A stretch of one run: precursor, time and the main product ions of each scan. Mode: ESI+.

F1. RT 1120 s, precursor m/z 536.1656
56.9791 42
167.0561 78
179.8359 40
182.2278 50
262.1498 48
281.0522 101
299.0621 999
327.0497 44
415.0366 349
435.9644 45
447.8932 58
503.1093 239

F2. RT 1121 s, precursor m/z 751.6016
184.0735 258
185.0772 111
186.0780 115
279.2675 33
313.2740 79
314.2769 125
315.2808 89
316.2819 37
361.2741 48
362.2773 48
364.2614 223
389.3051 999
552.5070 37
553.5107 31
554.5137 98
611.5405 44
751.6113 34

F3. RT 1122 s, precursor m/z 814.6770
184.0735 999
185.0771 215
186.0778 83
264.2686 118
604.6022 33
616.6028 162
634.6144 83

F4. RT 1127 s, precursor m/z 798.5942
117.0550 46
120.9661 37
145.9979 37
164.0083 236
184.0735 999
185.0770 190
186.0781 57
369.3350 36
618.5927 44
655.5604 72
656.5623 49
657.5735 283
755.4993 303

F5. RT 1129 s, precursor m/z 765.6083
184.0735 999
185.0771 345
186.0779 269
187.0813 31
387.2898 40
388.2932 46
765.6108 113

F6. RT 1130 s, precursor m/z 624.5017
58.9959 36
76.0223 999
122.0274 907
239.2375 55
284.2948 46
314.2513 216
340.2685 58
342.2464 261
360.2568 513
368.2630 34
386.2719 136
606.6180 236
624.5051 84

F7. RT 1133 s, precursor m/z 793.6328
184.0735 999
185.0770 434
186.0779 519
187.0814 166
188.0829 65
608.5627 100
652.5389 608
793.6353 133

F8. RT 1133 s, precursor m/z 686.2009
91.0580 100
221.0844 94
225.0428 105
239.0951 247
240.0961 76
241.0923 83
299.0615 89
301.0595 70
355.0700 301
356.0709 189
357.0683 395
359.0285 294
360.0292 162
361.0265 345
429.0891 443
430.0895 348
431.0874 999
686.2036 66

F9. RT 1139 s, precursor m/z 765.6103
184.0735 999
185.0770 356
186.0778 279
187.0811 34
765.6102 106

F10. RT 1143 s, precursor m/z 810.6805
184.0735 999
185.0771 91
264.2687 140
265.2722 131
266.2761 31
620.6268 31
627.5361 48
631.6224 65
632.6253 251
634.6410 37
650.6353 77

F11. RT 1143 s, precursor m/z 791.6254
184.0736 999
185.0770 337
186.0778 250
606.5540 32
791.6262 100

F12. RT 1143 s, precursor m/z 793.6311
85.0766 73
184.0735 999
185.0772 426
186.0779 566
187.0812 187
188.0820 54
197.0812 124
385.2757 42
386.2766 64
387.2798 63
389.3053 337
390.3086 437
404.2917 101
405.2960 93
608.5643 110
651.5356 37
652.5384 522
793.6370 146

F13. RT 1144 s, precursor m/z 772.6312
72.0816 66
170.0578 218
184.0735 999
185.0770 118
264.2686 190
265.2725 239
266.2760 121
565.5663 80
575.5594 216
576.5630 236
577.5667 433
593.5696 102
594.5734 116
595.5760 260
605.5500 74
606.5540 613
634.5780 270
757.6279 142

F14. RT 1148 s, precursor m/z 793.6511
85.0768 41
184.0736 999
185.0773 195
186.0780 110
187.0811 36
389.3052 144
390.3092 165
404.2924 45
607.5581 40
608.5612 51
652.5385 304
793.6500 89

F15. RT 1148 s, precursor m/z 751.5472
71.0154 50
71.0194 238
184.0745 90
361.2754 76
362.2765 144
606.5552 33
607.5560 102
608.5622 608
609.5668 276
610.5668 999
751.5376 42

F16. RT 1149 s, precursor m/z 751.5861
164.0090 35
184.0735 84
361.2735 38
362.2781 86
607.5585 156
608.5593 599
609.5625 258
610.5676 999

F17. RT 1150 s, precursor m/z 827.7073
184.0735 337
263.2568 71
264.2688 826
265.2727 204
266.2762 66
584.5775 420
602.5873 999
603.5898 123
617.5964 67
627.5914 194
628.5959 174
629.5979 423
645.6044 67
646.6059 98
647.6088 265
764.6409 834
765.6456 104
809.6638 123

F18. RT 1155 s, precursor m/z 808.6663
184.0736 999
262.2531 391
263.2565 372
264.2670 188
265.2721 134
266.2751 38
600.5991 35
610.5918 30
611.5963 61
612.5996 210
628.6033 52
629.6063 117
630.6099 398
792.6624 288

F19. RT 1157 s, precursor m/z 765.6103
184.0734 999
185.0771 347
186.0778 290
187.0814 33
262.2528 135
263.2563 90
264.2686 278
265.2722 172
585.5791 142
603.5917 82

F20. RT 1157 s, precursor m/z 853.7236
184.0735 459
185.0772 50
262.2531 410
264.2687 289
598.5883 39
610.5923 402
612.6066 44
628.6032 999
629.6069 68
790.6561 913
791.6562 55

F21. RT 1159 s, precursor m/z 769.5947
184.0742 48
252.2683 62
253.2729 49
264.2688 541
265.2723 384
342.3436 52
343.3402 55
379.3209 163
380.3243 199
390.2769 43
391.2787 48
577.5754 160
588.5717 147
589.5751 999
591.5907 163
606.5819 55
607.5862 276
628.5367 311

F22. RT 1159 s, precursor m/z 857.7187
184.0736 79
264.2686 303
361.2736 66
362.2776 37
368.3524 39
602.5877 167
614.5873 999
615.5867 37
616.6025 94
632.5977 858
677.6650 128
695.6751 64
794.6508 612

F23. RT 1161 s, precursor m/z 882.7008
184.0736 90
261.0763 30
263.0917 119
279.0867 107
307.0815 677
325.0920 999
381.1546 622
697.6166 42

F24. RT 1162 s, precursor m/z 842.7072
184.0736 999
185.0771 213
186.0780 74
264.2689 102
632.6350 31
644.6346 175
657.5782 54
662.6456 98
824.6995 34

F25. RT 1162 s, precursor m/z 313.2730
68.0265 55
69.0066 48
77.8783 48
79.0720 53
119.0160 50
215.0835 442
313.2733 999

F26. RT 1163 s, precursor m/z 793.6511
184.0736 999
185.0772 136
608.5604 31
652.5384 121
793.6532 121

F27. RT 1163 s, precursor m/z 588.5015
70.9555 149
70.9599 296
83.0601 30
160.1738 34
167.0193 32
239.9068 32
264.2689 999
342.3372 50
394.0227 37

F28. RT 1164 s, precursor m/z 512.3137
89.0606 280
120.8695 42
133.0863 441
155.0113 167
177.1126 187
283.1764 53
315.2693 185
327.2010 815
329.8001 47
347.8481 47
469.2706 277
512.3148 999

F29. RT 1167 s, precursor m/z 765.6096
71.0069 64
184.0735 999
185.0770 347
186.0780 278
187.0812 32
262.2530 38
765.6132 120

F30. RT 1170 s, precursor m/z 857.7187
184.0736 607
185.0770 97
186.0788 62
262.2530 281
370.3693 64
385.2745 102
386.2780 111
602.5852 145
614.5881 999
616.6035 103
632.5978 888
794.6516 573

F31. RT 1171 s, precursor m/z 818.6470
184.0736 240
185.0775 24
367.3204 19
633.5822 498
638.6079 37
656.6188 24
818.6492 999

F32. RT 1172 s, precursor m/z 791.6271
184.0735 999
185.0771 247
186.0780 148
605.5513 44
606.5541 494
791.6287 97

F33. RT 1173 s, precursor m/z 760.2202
149.0450 147
167.0556 172
184.0734 299
239.0951 287
281.0510 169
299.0619 999
300.0624 413
301.0595 538
355.0700 245
357.0681 238
359.0284 245
361.0265 225
415.0368 170
417.0349 244
429.0890 253
430.0896 172
431.0872 377
505.1064 374

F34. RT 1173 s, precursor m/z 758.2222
149.0450 96
167.0555 109
221.0844 101
225.0429 82
239.0951 235
281.0510 175
295.1032 62
299.0619 999
341.0176 49
355.0700 323
359.0285 293
367.3208 145
368.3242 183
390.2767 46
391.2801 49
415.0369 281
429.0890 416
503.1079 330

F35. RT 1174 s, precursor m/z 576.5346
195.1248 262
264.2677 347
292.3025 309
519.3733 357
558.5612 999

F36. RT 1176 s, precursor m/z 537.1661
149.0451 99
167.0552 212
168.0557 39
223.0642 86
224.0654 38
239.0954 49
240.0969 43
281.0525 111
282.0536 157
299.0618 875
300.0625 999
359.0285 111
360.0299 145
396.3221 43
415.0365 198
416.0373 465
504.1079 438
520.1439 81

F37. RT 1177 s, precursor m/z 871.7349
264.2687 297
282.2800 30
382.3680 53
616.6041 137
628.6033 999
629.6066 47
630.6181 106
646.6140 824
647.6188 48
808.6674 583
809.6705 30

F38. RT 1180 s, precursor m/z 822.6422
184.0734 99
185.0771 15
186.0785 16
262.2532 131
264.2688 253
276.2704 11
278.2840 8
280.2643 14
282.2802 18
612.6104 15
624.6085 105
626.6240 16
642.6188 206
804.6711 121
822.6437 999

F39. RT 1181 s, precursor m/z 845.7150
184.0736 999
185.0771 298
186.0779 194
264.2686 66
590.5876 30
602.5873 201
620.5980 187
782.6511 125

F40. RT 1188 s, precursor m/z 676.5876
70.9387 999
95.0865 97
113.9812 67
135.0908 65
155.0114 79
184.0736 159
190.2293 69
250.2566 82
258.2896 81
265.2525 117
273.0941 70
295.1107 72
313.2733 96
341.3049 73
549.2017 84

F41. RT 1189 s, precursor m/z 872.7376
184.0736 144
185.0767 40
262.2535 32
628.6048 34
629.6053 149
631.6220 36
647.6174 142
687.6293 999
809.6703 113

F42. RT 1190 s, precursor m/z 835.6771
86.0975 38
184.0737 577
185.0772 85
262.2551 33
264.2690 999
290.2872 36
291.2907 34
469.3369 42
612.6090 250
614.6201 60
630.6187 146
652.6042 44
655.6238 148
673.6346 52
776.5958 176
817.6727 300
835.6761 790

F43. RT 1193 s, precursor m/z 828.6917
70.9424 32
184.0736 999
264.2689 67
265.2723 40
587.5959 50
604.6053 30
605.6066 147
632.6248 35
648.6293 98
649.6323 205
650.6363 677
666.6400 45
667.6444 103
668.6472 354
767.6605 141

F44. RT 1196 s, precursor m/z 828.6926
184.0735 999
648.6287 34
649.6326 75
650.6357 272
667.6434 38
668.6465 140

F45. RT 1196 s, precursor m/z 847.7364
184.0735 100
622.6138 639
623.6168 34
640.6246 999
641.6277 51
662.6171 139

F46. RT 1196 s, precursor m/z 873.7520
89.1080 41
184.0736 427
264.2702 48
586.5913 41
604.6016 94
605.6070 45
622.6091 66
640.6243 117
648.6291 727
666.6403 999
667.6379 48
687.6264 52
688.6329 532
766.6617 90
767.6554 38

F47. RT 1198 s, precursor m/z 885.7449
264.2688 283
282.2801 30
396.3841 40
630.6185 170
642.6188 999
643.6206 70
644.6341 119
660.6295 810
661.6346 81
792.6722 34
822.6821 558
823.6892 61

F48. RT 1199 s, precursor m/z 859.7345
184.0736 999
185.0771 248
186.0779 163
264.2688 232
370.3680 53
604.6036 119
616.6035 747
617.6075 61
618.6184 77
634.6141 644
635.6190 42
796.6670 462
797.6718 39

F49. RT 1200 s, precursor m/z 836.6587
184.0736 999
264.2684 35
640.6301 30
653.5450 303
658.6423 45
697.6139 95
779.6184 31
820.6924 45

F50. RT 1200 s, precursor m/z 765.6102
184.0737 999
185.0769 349
186.0779 307
723.3961 41
765.6077 134

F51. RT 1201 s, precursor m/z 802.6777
184.0736 999
185.0770 115
313.2738 308
314.2772 210
369.3364 218
370.3398 232
607.5641 57
608.5697 374
623.6173 33
624.6198 40
625.6234 85
643.6341 50

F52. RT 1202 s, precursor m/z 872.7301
184.0735 506
264.2693 60
616.5996 116
617.6082 151
634.6133 142
635.6154 86
687.6289 999
692.6570 288
710.6656 172
796.6642 89
797.6691 92
872.7219 34

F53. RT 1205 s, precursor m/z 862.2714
76.0767 115
184.0738 999
185.0779 146
264.2706 157
265.2744 103
355.0735 186
606.6155 255
617.6077 205
618.6088 555
619.6154 157
624.6297 238
625.6338 122
635.6169 240
636.6202 432
676.6328 375
677.6400 304
721.6215 167
798.6738 474

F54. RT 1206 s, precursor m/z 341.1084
71.5981 999
91.0582 604
107.7379 128
124.5234 117
134.4879 120
136.5520 127
181.7949 149
268.5195 164
300.5721 132
329.5012 162

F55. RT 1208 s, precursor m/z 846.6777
60.0453 16
184.0735 100
264.2698 8
282.2791 37
300.2897 9
313.2751 7
384.3843 9
425.3994 28
648.6287 32
649.6502 26
661.6135 186
666.6398 224
684.6510 133
846.6804 999

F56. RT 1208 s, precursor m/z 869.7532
184.0735 999
185.0770 110
264.2687 437
626.6237 260
644.6343 653
645.6369 83
806.6876 635
807.6925 68

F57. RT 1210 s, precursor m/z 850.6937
70.9722 33
184.0735 782
264.2689 999
265.2725 43
278.2842 52
470.3273 42
626.6245 235
628.6430 46
644.6341 118
832.6847 350

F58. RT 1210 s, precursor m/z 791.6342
184.0736 999
185.0771 204
186.0779 68
606.5540 197
791.6307 40

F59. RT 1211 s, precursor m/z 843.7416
184.0735 999
185.0771 120
264.2688 325
600.6084 193
618.6191 473
619.6228 71
663.6479 101
681.6586 55
780.6721 427
781.6761 55

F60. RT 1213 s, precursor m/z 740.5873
91.9494 51
104.1076 75
180.8632 45
184.0735 87
292.3008 108
293.2283 69
294.3156 76
311.2374 69
385.2730 94
395.3513 821
453.3508 64
467.3741 124
520.6279 55
545.6146 52
599.5055 88
723.3641 70
740.5957 999

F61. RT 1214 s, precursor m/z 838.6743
184.0735 157
264.2689 58
265.2723 47
266.2767 13
292.3005 19
293.3034 16
645.6400 8
646.6403 25
652.5359 11
653.5452 109
656.6336 12
657.6385 40
658.6436 185
660.6575 20
675.6517 8
676.6567 66
697.6139 28
838.6750 999

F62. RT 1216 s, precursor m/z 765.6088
85.0768 139
184.0735 999
185.0772 359
186.0787 250
466.0205 37
624.5053 49
723.4009 40
765.6021 130

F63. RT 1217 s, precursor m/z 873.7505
184.0735 999
185.0771 299
186.0779 196
264.2688 207
384.3839 40
618.6187 112
630.6188 716
631.6222 49
632.6343 71
648.6294 608
649.6323 41
810.6824 437
811.6849 33

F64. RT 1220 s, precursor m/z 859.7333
184.0736 345
185.0772 76
186.0780 48
264.2686 296
384.3833 74
618.6174 116
630.6188 999
632.6314 90
648.6296 801
810.6820 515

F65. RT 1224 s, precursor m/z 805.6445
184.0736 999
185.0772 224
186.0779 92
662.6161 44
663.6216 34
664.6234 244

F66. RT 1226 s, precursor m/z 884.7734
184.0737 272
185.0778 56
264.2688 357
265.2720 223
292.3002 56
293.3012 33
640.6360 60
641.6436 407
658.6496 167
659.6536 921
699.5317 121
820.6963 40
821.7059 999
822.7057 38
824.6850 66

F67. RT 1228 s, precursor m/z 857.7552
184.0735 330
185.0774 41
264.2688 688
265.2731 31
282.2793 39
602.6237 39
614.6241 399
615.6285 32
616.6401 39
632.6347 999
633.6376 89
677.6639 80
695.6743 33
794.6878 914
795.6909 92

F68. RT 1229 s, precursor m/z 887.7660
72.0817 56
89.1078 105
184.0741 59
264.2689 569
614.6244 375
632.6343 998
794.6876 999

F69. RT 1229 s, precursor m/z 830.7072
59.0613 39
184.0735 874
185.0770 55
239.0949 52
299.0620 83
355.0697 195
385.3887 37
634.6396 49
647.6006 40
650.6443 127
651.6485 301
652.6516 999
668.6534 55
669.6595 155
670.6622 572

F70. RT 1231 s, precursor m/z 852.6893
70.9447 28
184.0735 137
425.3983 31
672.6623 8
711.6295 112
852.6898 999

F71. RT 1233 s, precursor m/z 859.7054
184.0735 999
185.0771 113
264.2686 37
265.2728 32
313.2737 556
314.2772 361
423.3835 322
424.3869 405
634.6418 77
661.6126 84
662.6169 611
796.6934 91
859.6967 99

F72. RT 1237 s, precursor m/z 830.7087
184.0735 999
185.0770 108
285.2426 30
313.2738 418
314.2772 287
397.3678 294
398.3712 307
635.5952 90
636.6011 560
651.6484 75
652.6517 90
653.6547 213
669.6588 34
670.6619 55
671.6653 129

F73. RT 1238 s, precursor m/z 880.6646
86.0972 44
146.9823 49
184.0736 625
697.6094 64
821.6060 128
880.6696 999

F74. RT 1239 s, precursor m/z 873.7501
184.0735 999
185.0770 272
186.0780 181
264.2678 34
644.6357 87
662.6449 78
688.6342 147
824.6974 53

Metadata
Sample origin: Mus musculus
Instrument: Q Exactive
Extract: chloroform lipid extract, 3x diluted
Genotype: wild type
Material: whole brain
Title: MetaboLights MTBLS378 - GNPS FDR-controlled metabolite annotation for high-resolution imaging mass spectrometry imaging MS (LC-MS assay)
